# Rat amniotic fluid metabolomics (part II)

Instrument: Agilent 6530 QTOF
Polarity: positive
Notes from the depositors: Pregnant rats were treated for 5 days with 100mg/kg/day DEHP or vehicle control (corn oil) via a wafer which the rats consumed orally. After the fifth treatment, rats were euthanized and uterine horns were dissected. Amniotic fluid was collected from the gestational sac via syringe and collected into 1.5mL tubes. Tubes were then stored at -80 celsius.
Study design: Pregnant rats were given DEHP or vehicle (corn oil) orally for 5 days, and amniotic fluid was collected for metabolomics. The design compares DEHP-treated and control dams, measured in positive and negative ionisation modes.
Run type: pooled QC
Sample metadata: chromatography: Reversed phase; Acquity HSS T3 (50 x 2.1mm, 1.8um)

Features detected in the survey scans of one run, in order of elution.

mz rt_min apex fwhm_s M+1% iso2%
413.758 24.73 5.8e3 4 49 -
852.544 24.73 4.6e3 4 51 34
775.044 24.73 4.2e3 6 101 -
784.059 24.74 1.6e4 3 23 -
782.067 24.74 5.1e3 5 - -
793.042 24.74 4.6e3 2 - -
805.063 24.75 7.2e3 3 - -
778.074 24.75 7.2e3 3 - -
818.604 24.76 1.0e4 3 54 -
744.591 24.78 2.9e4 7 48 -
789.047 24.83 8.0e3 7 96 -
771.567 24.83 5.6e3 4 87 -
478.330 24.84 1.7e4 4 31 6
804.564 24.84 1.0e4 5 89 -
339.183 24.84 7.4e3 5 24 46
391.776 24.84 4.2e3 5 - -
844.544 24.85 7.5e3 7 55 -
797.066 24.86 1.6e4 4 - -
797.586 24.86 9.6e3 6 - -
758.578 24.86 7.4e3 7 50 -
733.621 24.86 6.8e3 5 - -
806.579 24.86 6.2e3 3 - -
791.071 24.86 4.1e3 5 76 -
817.064 24.88 1.9e4 5 - -
425.769 24.88 7.7e3 5 54 -
813.577 24.88 6.2e3 5 - -
814.067 24.88 4.8e3 4 156 -
752.556 24.88 6.9e3 6 47 21
834.073 24.89 1.3e4 4 - -
853.568 24.89 1.1e4 4 101 -
748.581 24.89 6.5e3 5 44 -
918.550 24.89 4.3e3 4 53 28
790.567 24.90 9.7e3 8 64 -
411.294 24.90 6.1e3 5 - -
785.605 24.90 5.7e3 5 - -
403.770 24.90 4.9e3 5 57 -
815.561 24.90 4.7e3 5 49 -
756.588 24.90 4.6e3 5 - -
757.606 24.90 4.2e3 4 - -
167.013 24.91 1.0e4 6 - -
140.995 24.91 7.0e3 6 - -
819.587 24.91 5.8e3 7 - -
418.775 24.91 5.0e3 4 40 -
800.579 24.91 4.3e3 7 81 93
792.574 24.92 2.6e4 5 54 -
184.985 24.92 2.1e4 6 - -
143.959 24.92 2.1e4 7 - -
798.595 24.92 1.6e4 5 54 -
820.581 24.92 9.9e3 5 - -
145.954 24.92 9.0e3 6 10 14
186.981 24.92 8.7e3 6 12 18
168.982 24.92 8.6e3 7 20 -
99.970 24.92 8.0e3 6 - -
793.060 24.92 5.8e3 4 42 -
116.986 24.92 4.8e3 6 - -
141.960 24.92 3.9e3 6 - -
805.578 24.93 1.1e4 2 - -
821.576 24.93 1.0e4 4 59 -
404.779 24.93 9.5e3 3 50 -
745.613 24.93 9.3e3 5 51 -
841.569 24.93 7.4e3 5 98 -
810.071 24.93 7.4e3 4 - -
506.358 24.93 7.3e3 8 - -
504.346 24.93 5.8e3 3 33 -
807.580 24.93 4.1e3 6 57 -
806.069 24.93 8.4e3 3 - -
809.062 24.93 5.2e3 7 - -
818.072 24.94 2.1e4 6 73 -
819.069 24.94 5.5e3 7 - -
894.552 24.95 4.7e3 5 63 -
433.762 24.95 4.2e3 5 - -
829.571 24.96 2.7e4 5 105 -
838.569 24.97 4.4e3 5 102 -
718.574 24.98 8.7e3 5 47 14
814.561 25.08 1.0e4 5 76 -
820.617 25.09 7.1e3 4 57 -
817.582 25.10 1.5e4 9 82 -
337.168 25.10 7.2e3 10 23 49
421.764 25.10 6.2e3 9 58 -
506.361 25.11 1.6e4 8 31 6
831.605 25.11 1.2e4 6 - -
870.554 25.11 9.4e3 10 59 -
760.586 25.11 8.6e3 12 48 21
817.090 25.11 5.4e3 6 - -
414.777 25.11 3.9e3 9 48 -
424.783 25.12 1.2e4 10 49 -
839.592 25.12 6.6e3 3 - -
424.304 25.12 6.1e3 7 - -
783.596 25.12 5.5e3 5 - -
840.064 25.12 5.4e3 8 39 -
830.579 25.13 1.9e4 5 99 -
833.591 25.13 1.2e4 6 - -
773.065 25.13 4.3e3 5 32 -
771.630 25.13 7.9e3 7 - -
804.575 25.13 5.5e3 9 - -
832.081 25.13 5.4e3 7 - -
855.581 25.13 3.9e3 6 - -
720.590 25.14 2.9e4 5 41 12
810.072 25.14 7.0e3 6 - -
772.609 25.14 5.4e3 7 - -
405.293 25.14 4.0e3 7 57 -
794.602 25.15 2.0e4 7 52 -
742.571 25.15 1.4e4 6 43 -
379.774 25.15 9.1e3 6 48 -
784.576 25.15 8.8e3 11 55 -
785.068 25.15 6.0e3 4 37 -
798.080 25.15 4.9e3 10 42 -
766.571 25.16 2.2e4 6 49 -
416.780 25.16 6.1e3 7 62 -
793.598 25.16 5.3e3 9 - -
702.542 25.16 4.4e3 5 - -
834.082 25.16 4.2e3 9 - -
391.772 25.17 1.4e4 5 47 -
752.559 25.17 5.1e3 5 55 -
819.077 25.18 7.7e3 8 45 35
800.072 25.18 5.3e3 8 57 37
406.777 25.18 1.6e4 6 51 -
814.607 25.18 8.8e3 6 - -
758.577 25.18 6.2e3 12 - -
822.586 25.18 4.3e3 5 - -
417.788 25.19 8.4e3 15 - -
815.587 25.19 4.2e3 4 - -
824.591 25.20 4.9e3 9 - -
399.771 25.20 4.6e3 8 56 -
818.601 25.22 3.1e4 5 78 -
800.561 25.22 6.3e3 3 57 -
407.759 25.23 1.2e4 4 50 -
821.605 25.23 7.1e3 10 - -
846.591 25.23 4.5e3 6 - -
168.983 25.23 2.3e4 10 - -
776.563 25.23 2.2e4 4 49 18
613.480 25.23 1.7e4 5 39 11
840.581 25.23 1.1e4 9 60 -
842.596 25.23 9.7e3 6 - -
127.956 25.23 6.1e3 5 - -
127.980 25.23 4.7e3 4 - -
807.591 25.23 3.9e3 4 - -
663.496 25.24 3.1e4 3 47 13
893.718 25.24 1.3e4 4 67 25
782.576 25.24 1.2e4 9 48 -
780.562 25.24 7.6e3 7 - -
174.958 25.24 4.9e3 8 - -
685.552 25.24 4.5e3 4 54 -
563.464 25.25 1.5e4 3 38 -
418.299 25.25 9.7e3 6 49 -
392.780 25.28 2.0e4 5 49 -
401.767 25.28 4.4e3 5 51 -
801.589 25.28 4.3e3 3 - -
811.077 25.28 4.1e3 19 - -
798.603 25.28 1.4e4 5 - -
799.083 25.28 1.1e4 5 68 -
896.567 25.29 1.0e4 10 55 23
824.091 25.29 7.3e3 7 88 -
434.771 25.30 6.4e3 9 58 -
841.074 25.31 5.1e3 7 78 37
771.600 25.31 4.5e3 5 - -
363.183 25.32 7.1e3 9 - -
796.618 25.33 3.0e4 7 - -
823.593 25.33 7.8e3 12 - -
844.087 25.33 7.0e3 7 33 -
822.590 25.34 7.2e3 9 - -
823.080 25.34 6.4e3 6 - -
801.566 25.35 1.4e4 5 92 -
416.780 25.35 9.0e3 7 55 -
438.286 25.35 5.8e3 7 - -
774.544 25.36 2.4e4 5 61 -
395.756 25.36 2.2e4 5 48 -
816.589 25.36 2.0e4 7 62 -
805.096 25.36 1.0e4 9 101 -
775.066 25.37 5.2e3 5 56 -
685.437 25.39 9.2e3 5 50 -
825.603 25.39 4.2e3 9 - -
824.611 25.40 6.5e3 11 - -
806.584 25.40 6.2e3 15 58 -
778.585 25.40 5.1e3 5 60 -
429.789 25.41 5.9e3 8 53 -
728.557 25.43 2.1e4 5 48 14
400.778 25.43 1.5e4 6 50 -
750.538 25.43 1.3e4 5 47 -
383.756 25.43 1.1e4 5 49 -
821.614 25.43 8.8e3 12 - -
846.597 25.43 6.8e3 7 61 -
770.603 25.43 2.8e4 5 53 -
842.599 25.43 1.5e4 9 74 -
404.780 25.43 1.1e4 6 53 -
413.776 25.44 4.0e3 4 80 -
639.495 25.45 1.5e4 12 43 14
780.564 25.45 6.1e3 11 - -
685.547 25.45 4.7e3 7 51 19
549.485 25.47 6.1e3 5 42 -
303.227 25.47 4.8e3 5 39 -
800.603 25.48 1.5e4 7 - -
419.784 25.48 5.2e3 8 71 -
822.613 25.48 2.5e4 6 57 -
844.613 25.49 1.9e4 5 54 27
893.716 25.49 1.2e4 9 63 24
413.292 25.49 9.8e3 4 - -
801.597 25.49 7.5e3 7 51 30
804.606 25.49 5.8e3 5 - -
430.795 25.49 4.8e3 7 71 -
778.573 25.50 7.9e3 6 55 -
408.764 25.50 4.5e3 5 58 -
127.957 25.51 6.1e3 5 - -
818.099 25.51 4.4e3 10 - -
174.957 25.52 5.1e3 11 - -
427.773 25.53 5.8e3 5 49 -
754.573 25.53 5.6e3 5 49 25
426.775 25.54 1.1e4 4 52 -
815.592 25.54 8.5e3 7 76 -
418.788 25.54 7.9e3 4 - -
880.568 25.54 7.2e3 6 60 31
810.104 25.55 1.4e4 5 - -
869.601 25.55 6.8e3 10 70 37
820.087 25.55 4.1e3 5 81 46
421.289 25.56 1.1e4 10 53 -
422.287 25.56 5.4e3 10 66 -
804.619 25.57 1.4e4 4 104 -
812.089 25.57 1.1e4 5 35 27
815.093 25.58 5.3e3 6 - -
806.106 25.58 3.0e4 5 112 -
811.099 25.58 1.1e4 11 - -
746.572 25.59 5.0e3 6 56 -
817.079 25.61 5.6e3 7 - -
506.361 25.62 1.8e4 7 34 8
872.571 25.62 9.5e3 8 53 25
339.183 25.62 8.5e3 7 22 42
841.597 25.62 5.8e3 6 - -
800.094 25.62 5.7e3 5 36 -
406.296 25.62 4.4e3 4 - -
842.084 25.62 4.3e3 7 42 -
772.621 25.63 1.9e4 6 52 18
438.793 25.63 1.5e4 6 56 -
832.597 25.63 1.2e4 4 91 -
799.606 25.63 5.9e3 9 - -
860.613 25.63 2.4e4 6 58 21
405.789 25.63 6.9e3 15 - -
828.591 25.65 4.0e3 12 92 -
819.112 25.66 2.8e4 6 54 14
844.116 25.66 5.3e3 6 75 -
823.119 25.66 4.3e3 9 - -
822.117 25.67 4.9e3 8 - -
828.104 25.67 3.9e3 7 110 -
840.118 25.68 4.2e3 7 69 -
822.633 25.69 2.1e4 9 55 -
836.119 25.69 4.0e3 6 74 35
434.297 25.70 1.9e4 7 55 -
435.297 25.70 1.0e4 7 50 -
840.129 25.70 4.8e3 4 48 -
895.619 25.71 1.1e4 6 61 23
430.796 25.71 7.6e3 7 59 -
906.589 25.71 5.1e3 8 69 -
864.628 25.72 5.8e3 6 99 -
824.626 25.72 5.6e3 7 - -
807.628 25.74 9.7e3 9 - -
844.618 25.75 2.2e4 10 52 28
818.611 25.76 1.2e4 11 - -
868.609 25.76 5.6e3 6 72 -
721.560 25.77 6.6e3 6 96 -
689.511 25.78 8.8e3 5 51 19
677.467 25.78 6.5e3 5 47 14
575.504 25.78 1.8e4 5 46 13
893.718 25.78 9.4e3 25 - -
821.625 25.78 6.7e3 8 - -
848.624 25.78 4.9e3 11 - -
313.273 25.78 4.0e3 5 - -
316.235 25.79 1.5e4 5 39 -
610.540 25.79 1.2e4 5 43 -
727.562 25.79 8.3e3 9 59 25
894.706 25.79 7.7e3 4 - -
638.571 25.79 7.3e3 5 - -
782.572 25.79 6.1e3 27 - -
832.605 25.79 5.6e3 14 - -
780.558 25.79 4.9e3 19 56 -
631.471 25.79 4.1e3 5 41 27
624.555 25.79 4.0e3 5 55 -
761.576 25.81 5.3e3 10 51 23
925.710 25.82 1.6e4 5 61 22
413.271 25.82 7.7e3 6 - -
895.648 25.82 5.0e3 4 - -
943.733 25.82 4.2e3 25 59 -
941.716 25.82 4.1e3 14 70 -
173.962 25.83 3.9e3 30 - -
140.995 25.85 1.8e4 29 - -
127.956 25.86 7.2e3 8 - -
797.636 25.86 5.4e3 7 - -
145.955 25.87 2.3e4 30 - -
773.650 25.87 2.0e4 8 50 18
406.303 25.87 1.5e4 7 48 -
904.599 25.87 4.2e3 9 61 -
426.793 25.88 2.5e4 7 51 -
101.965 25.88 8.8e3 29 - -
933.716 25.88 5.5e3 24 63 -
787.654 25.88 4.9e3 9 - -
809.629 25.88 7.6e3 8 - -
99.970 25.89 2.2e4 30 - -
886.630 25.89 4.9e3 9 67 -
185.990 25.89 4.4e3 27 - -
428.297 25.93 4.5e3 8 64 -
878.618 25.93 4.2e3 7 - -
419.311 25.94 2.3e4 6 53 -
806.646 25.94 1.2e4 5 73 -
820.620 25.96 1.7e4 7 - -
127.963 25.96 7.9e3 9 - -
418.796 25.96 4.8e3 7 - -
870.636 25.97 2.1e4 5 63 21
443.802 25.97 4.9e3 6 59 -
860.628 25.97 4.8e3 3 - -
167.013 25.98 2.3e4 50 - -
603.500 25.98 1.5e4 5 47 -
186.981 25.99 2.1e4 31 - -
798.637 25.99 1.1e4 9 - -
917.720 25.99 7.1e3 19 65 -
848.655 26.00 1.7e4 6 56 21
685.554 26.00 7.7e3 21 - -
952.729 26.00 5.3e3 7 - -
155.003 26.00 5.1e3 27 - -
873.683 26.00 4.4e3 8 - -
935.728 26.00 4.0e3 21 - -
619.529 26.02 8.3e3 5 43 12
636.558 26.03 2.5e4 6 43 -
601.521 26.03 2.4e4 5 45 -
329.243 26.03 2.2e4 6 43 -
664.589 26.03 1.6e4 6 - -
650.573 26.03 7.7e3 6 52 16
657.489 26.03 5.8e3 7 53 28
638.538 26.03 4.6e3 3 - -
686.557 26.03 4.2e3 20 34 -
703.560 26.03 1.7e4 13 50 -
951.727 26.03 7.9e3 7 - -
825.675 26.03 6.5e3 4 51 22
875.705 26.04 6.5e3 22 63 -
413.272 26.06 9.8e3 19 - -
941.722 26.06 4.5e3 12 - -
810.630 26.07 6.5e3 3 - -
158.012 26.07 5.5e3 32 - -
772.619 26.07 5.0e3 8 64 -
730.576 26.07 4.1e3 7 61 29
98.962 26.08 4.7e3 30 - -
214.918 26.08 4.5e3 33 - -
810.617 26.10 6.4e3 4 - -
824.643 26.11 1.0e4 4 51 -
794.604 26.11 8.4e3 7 - -
846.635 26.11 8.2e3 7 76 -
142.991 26.11 7.7e3 28 - -
770.603 26.11 5.7e3 6 57 -
883.622 26.11 4.7e3 3 - -
818.633 26.11 4.0e3 4 96 -
835.663 26.13 8.5e3 6 - -
428.298 26.13 6.9e3 6 63 -
808.590 26.13 5.1e3 7 - -
110.009 26.13 4.9e3 32 - -
426.319 26.13 3.9e3 6 - -
921.732 26.14 5.4e3 5 - -
824.888 26.17 8.0e3 6 - -
142.996 26.17 7.9e3 11 - -
692.717 26.17 6.3e3 3 28 -
665.695 26.17 6.2e3 3 - -
847.893 26.18 5.1e3 4 65 -
155.012 26.18 5.1e3 10 - -
810.850 26.18 5.0e3 6 - -
787.881 26.18 4.4e3 6 - -
703.754 26.18 1.1e4 7 49 16
158.022 26.18 5.5e3 10 - -
894.983 26.18 5.2e3 8 - -
145.961 26.19 2.3e4 10 9 -
167.024 26.19 2.3e4 10 8 -
933.992 26.19 7.3e3 10 - -
188.936 26.19 4.9e3 10 - -
960.017 26.19 4.6e3 12 - -
685.735 26.20 4.2e3 10 - -
976.014 26.20 4.0e3 10 63 44
873.942 26.20 3.9e3 8 - -
182.986 26.20 3.9e3 8 - -
174.970 26.21 1.1e4 10 - -
127.957 26.21 8.9e3 6 - -
133.930 26.21 5.6e3 29 - -
922.280 26.21 5.3e3 10 31 -
141.000 26.22 1.9e4 10 - -
413.361 26.22 1.3e4 7 - -
893.980 26.22 7.9e3 10 - -
743.763 26.22 5.2e3 10 - -
825.907 26.22 5.2e3 6 - -
135.930 26.22 4.3e3 11 - -
934.994 26.22 4.3e3 10 - -
173.975 26.22 4.2e3 9 - -
159.992 26.22 4.1e3 10 - -
188.995 26.22 4.0e3 9 - -
99.965 26.23 2.2e4 10 - -
629.675 26.23 1.8e4 7 46 12
176.967 26.23 7.4e3 10 - -
855.985 26.23 5.1e3 10 60 24
936.006 26.25 2.4e4 6 66 27
875.959 26.25 7.6e3 10 59 34
214.943 26.25 4.6e3 10 - -
141.968 26.26 7.4e3 10 - -
885.970 26.26 3.9e3 5 - -
186.998 26.27 2.3e4 10 - -
941.996 26.27 6.3e3 10 65 -
133.934 26.27 5.5e3 10 - -
304.292 26.27 4.6e3 4 22 -
